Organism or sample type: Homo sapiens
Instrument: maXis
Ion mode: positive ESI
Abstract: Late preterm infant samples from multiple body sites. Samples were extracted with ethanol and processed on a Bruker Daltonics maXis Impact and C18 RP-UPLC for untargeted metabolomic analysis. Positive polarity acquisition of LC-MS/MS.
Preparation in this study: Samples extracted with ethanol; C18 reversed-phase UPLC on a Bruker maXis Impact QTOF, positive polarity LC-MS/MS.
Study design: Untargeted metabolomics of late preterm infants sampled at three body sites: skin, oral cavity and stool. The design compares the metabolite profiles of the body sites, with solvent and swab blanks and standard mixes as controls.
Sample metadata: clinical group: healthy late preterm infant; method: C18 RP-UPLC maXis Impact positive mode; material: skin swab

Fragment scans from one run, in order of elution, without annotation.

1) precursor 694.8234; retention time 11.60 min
115.080 290
157.123 364
175.132 394
273.174 254
367.146 446
380.242 280
387.242 342
389.254 651
408.263 495
409.275 397
417.262 257
447.298 530
448.300 293
467.322 293
496.336 264
505.332 439
525.853 465
563.378 683
564.397 339
621.416 508
622.425 286
679.466 573
680.478 267
691.802 940
692.130 264
692.471 999
692.800 335
693.128 322

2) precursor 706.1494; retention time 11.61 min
115.077 26
117.092 28
157.103 22
175.135 19
186.125 19
313.205 18
365.139 124
366.142 19
380.245 26
389.252 48
409.270 57
438.289 46
447.297 45
466.306 19
467.315 37
467.815 22
496.329 29
496.837 29
505.338 28
525.359 31
525.859 30
554.373 25
563.378 34
621.432 28
679.463 24
686.808 18
687.140 20
706.151 999

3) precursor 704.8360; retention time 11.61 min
117.092 122
157.105 148
175.133 138
351.227 229
365.138 999
366.145 134
380.251 341
389.251 230
408.263 170
409.272 370
409.775 237
438.292 637
438.790 211
439.297 135
447.297 304
467.314 307
467.814 294
487.331 170
495.825 125
496.835 268
505.340 289
525.361 190
554.369 232
554.875 170
563.380 216
621.422 214
679.466 292
680.472 158

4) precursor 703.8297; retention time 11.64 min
117.091 329
157.104 316
175.135 401
186.124 560
331.209 240
365.140 592
366.141 249
371.243 348
380.250 663
380.752 301
389.254 619
409.268 737
409.774 313
438.288 743
447.295 827
467.310 999
467.814 492
496.336 694
496.839 325
505.339 617
525.356 500
525.853 486
554.373 406
554.877 255
563.383 463
621.424 568
679.463 744
680.469 273

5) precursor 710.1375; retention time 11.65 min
365.139 101
706.148 93
706.486 999
706.820 850
707.155 655
707.488 226
707.820 75

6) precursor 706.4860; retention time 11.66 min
117.091 17
186.125 15
351.232 13
365.140 39
371.245 14
380.249 24
389.252 22
409.269 44
409.773 16
438.292 35
438.789 14
447.295 31
467.312 39
467.813 18
496.334 28
496.832 16
505.339 19
525.357 18
525.857 13
554.370 15
563.379 17
564.381 13
583.392 13
612.417 14
621.420 29
679.464 28
680.464 12
706.485 999

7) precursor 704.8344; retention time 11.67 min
117.090 310
157.105 319
175.133 270
186.126 358
233.177 269
351.229 389
365.138 828
371.241 330
380.248 883
389.256 660
409.268 804
409.768 360
438.292 999
438.795 341
447.294 874
467.310 870
467.816 363
496.328 651
496.834 573
505.334 621
506.338 248
525.352 698
554.371 313
554.874 299
563.384 459
583.391 257
621.423 556
679.461 529

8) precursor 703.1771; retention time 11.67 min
117.092 201
186.125 413
244.166 188
342.221 218
351.226 260
365.140 474
371.241 204
380.249 576
380.748 255
389.255 549
409.270 948
409.774 332
429.288 206
438.293 568
447.296 604
466.303 211
467.312 999
467.816 379
496.331 416
496.835 252
505.341 403
525.352 491
525.857 212
554.378 296
563.378 425
583.398 194
621.420 355
679.468 344

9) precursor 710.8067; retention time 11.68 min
365.139 112
366.143 65
706.484 71
706.826 197
707.156 999
707.490 601
707.822 236
708.153 66

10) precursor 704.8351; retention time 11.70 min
117.092 495
157.106 260
186.126 397
331.215 306
351.229 282
365.140 591
380.248 735
380.749 240
389.256 777
409.270 965
409.770 430
438.289 999
438.794 780
447.294 912
467.312 892
467.814 576
468.312 312
496.334 873
496.838 467
505.338 916
525.353 621
525.854 280
554.373 347
563.377 744
583.395 329
621.421 715
622.426 291
679.464 725

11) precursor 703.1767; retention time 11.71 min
117.092 348
157.105 234
186.126 212
313.202 199
342.226 242
351.228 297
365.138 250
371.244 247
380.248 549
389.254 548
409.268 754
409.770 370
438.290 999
438.794 419
447.298 569
467.311 925
467.814 414
496.333 536
496.836 279
505.336 442
525.353 468
525.858 309
554.373 396
554.872 226
563.380 413
621.417 490
679.467 628
680.467 252

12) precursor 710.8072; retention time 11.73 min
365.140 79
706.482 52
706.821 225
707.154 999
707.488 621
707.824 288
708.154 65
710.810 44

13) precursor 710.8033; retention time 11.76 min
365.139 70
706.820 226
707.155 999
707.488 588
707.823 270
708.159 69
710.812 48

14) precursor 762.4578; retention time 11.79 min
706.152 888
706.485 999
706.820 699
707.154 296
707.490 158

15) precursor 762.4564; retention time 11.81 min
706.151 981
706.485 999
706.818 807
707.154 343
707.485 136

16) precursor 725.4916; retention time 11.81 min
157.123 69
380.255 127
409.267 103
438.297 104
438.790 69
706.155 421
706.485 485
706.818 233
707.150 110
707.496 93
725.492 999

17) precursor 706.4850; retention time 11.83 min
117.091 11
186.126 9
313.201 10
351.227 11
365.140 12
371.242 10
380.248 20
380.750 9
389.254 19
409.270 28
409.770 13
438.291 37
438.793 16
447.295 27
467.311 37
467.813 14
496.331 29
496.834 15
505.337 21
525.355 20
525.854 11
554.374 14
563.377 18
583.393 9
621.422 19
679.461 22
680.466 9
706.485 999

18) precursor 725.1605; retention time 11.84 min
117.089 60
175.135 50
351.232 45
351.720 44
380.249 54
438.292 119
438.792 46
467.306 68
496.330 46
679.475 53
706.147 215
706.485 192
706.820 161
725.161 999

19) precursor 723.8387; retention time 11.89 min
379.255 271
380.246 320
409.268 338
409.772 306
410.267 292
438.292 598
447.290 500
467.309 415
495.827 313
505.344 468
525.352 436
582.369 289
677.444 292
679.454 292
706.155 865
706.483 999
706.812 419

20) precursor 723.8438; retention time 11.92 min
117.091 369
351.226 406
380.247 800
380.749 365
389.246 394
400.264 387
437.285 339
438.291 660
438.791 431
447.293 512
466.299 372
467.301 498
467.812 476
496.332 726
503.316 413
505.336 800
525.347 527
525.858 365
554.377 372
563.377 387
583.898 402
621.416 719
679.460 999
680.460 361
706.140 575
706.482 527
720.274 295

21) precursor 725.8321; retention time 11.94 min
117.092 18
157.105 19
186.126 22
233.175 16
313.199 24
351.227 18
371.245 35
380.244 27
389.255 23
409.271 28
409.772 30
438.287 36
447.296 34
466.306 17
467.311 36
467.815 24
496.334 33
496.830 18
505.333 19
525.359 47
554.380 32
621.425 23
679.459 27
706.143 40
706.475 44
706.825 20
707.147 23
725.832 999

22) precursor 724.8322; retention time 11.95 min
117.087 68
175.131 91
186.128 92
380.248 155
389.255 113
409.274 138
409.774 78
437.280 67
438.292 186
438.792 89
447.293 108
467.304 150
467.803 116
495.831 62
496.334 169
496.834 74
497.336 79
505.337 120
525.359 126
525.853 103
563.374 71
583.391 75
621.419 84
679.464 110
680.457 61
706.143 187
706.479 109
724.826 999

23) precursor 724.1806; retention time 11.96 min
157.103 261
157.123 248
175.131 261
186.122 291
215.143 318
233.173 390
351.227 309
380.242 469
389.256 432
409.271 811
409.770 460
438.289 745
438.792 280
447.295 333
466.303 353
467.315 999
467.807 486
496.325 528
505.339 574
525.351 294
525.853 342
554.366 394
554.869 287
563.375 272
583.391 355
621.425 361
706.481 388
706.817 256

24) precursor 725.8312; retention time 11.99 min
117.089 22
175.138 10
186.124 19
273.186 9
351.228 8
380.250 29
389.253 16
409.268 47
409.772 15
438.290 36
438.791 16
447.297 28
448.297 9
467.307 27
467.813 27
496.330 23
496.833 9
505.335 18
525.352 31
525.851 11
526.352 9
554.370 23
563.384 19
583.392 15
621.418 22
679.461 13
706.485 11
725.831 999

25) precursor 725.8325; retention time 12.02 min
117.090 12
175.135 17
186.125 9
215.145 11
351.230 12
380.245 29
380.750 10
389.252 16
409.267 35
409.775 16
438.292 29
438.792 23
447.294 25
467.311 23
467.813 22
496.335 24
496.832 11
505.335 18
525.358 27
525.856 15
554.375 26
554.883 11
563.375 12
583.392 10
621.418 20
679.462 23
680.468 9
725.831 999

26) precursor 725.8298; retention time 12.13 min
99.080 5
117.090 7
175.133 5
186.125 10
351.226 9
380.247 15
389.258 10
409.268 16
409.773 7
438.290 20
438.792 9
447.296 13
467.307 21
467.813 7
496.330 23
496.836 5
505.331 10
525.355 15
525.846 8
554.371 8
563.377 11
583.396 8
612.413 6
621.420 13
622.418 5
679.457 14
706.154 5
725.830 999

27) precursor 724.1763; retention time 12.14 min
157.104 408
186.125 371
351.228 460
371.241 367
380.246 843
380.747 430
389.250 672
409.269 798
409.772 455
438.289 959
438.792 523
439.297 371
447.293 808
467.309 999
467.813 672
468.312 480
496.334 665
505.337 812
525.344 784
554.374 607
563.376 777
583.391 504
621.420 590
679.460 618
706.149 334
706.481 406

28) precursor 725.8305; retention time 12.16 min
117.090 10
157.103 8
186.126 13
226.947 8
320.864 9
371.241 8
380.248 15
389.249 10
400.263 8
409.271 13
438.292 26
438.797 12
447.291 14
467.306 15
467.812 15
496.327 19
496.834 9
505.336 8
525.353 14
525.853 10
554.372 9
563.372 9
583.398 8
621.415 13
679.458 12
706.150 12
706.484 18
725.831 999

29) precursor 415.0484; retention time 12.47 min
105.033 315
149.059 999
150.062 90
150.985 101
168.995 43
195.012 92
212.986 97
220.991 49
239.002 197
265.018 56
283.026 241

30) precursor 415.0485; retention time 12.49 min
105.033 267
149.060 999
150.063 75
150.986 160
168.998 52
194.974 59
195.011 109
212.986 94
230.997 42
239.002 141
265.015 48
281.034 42
283.027 323
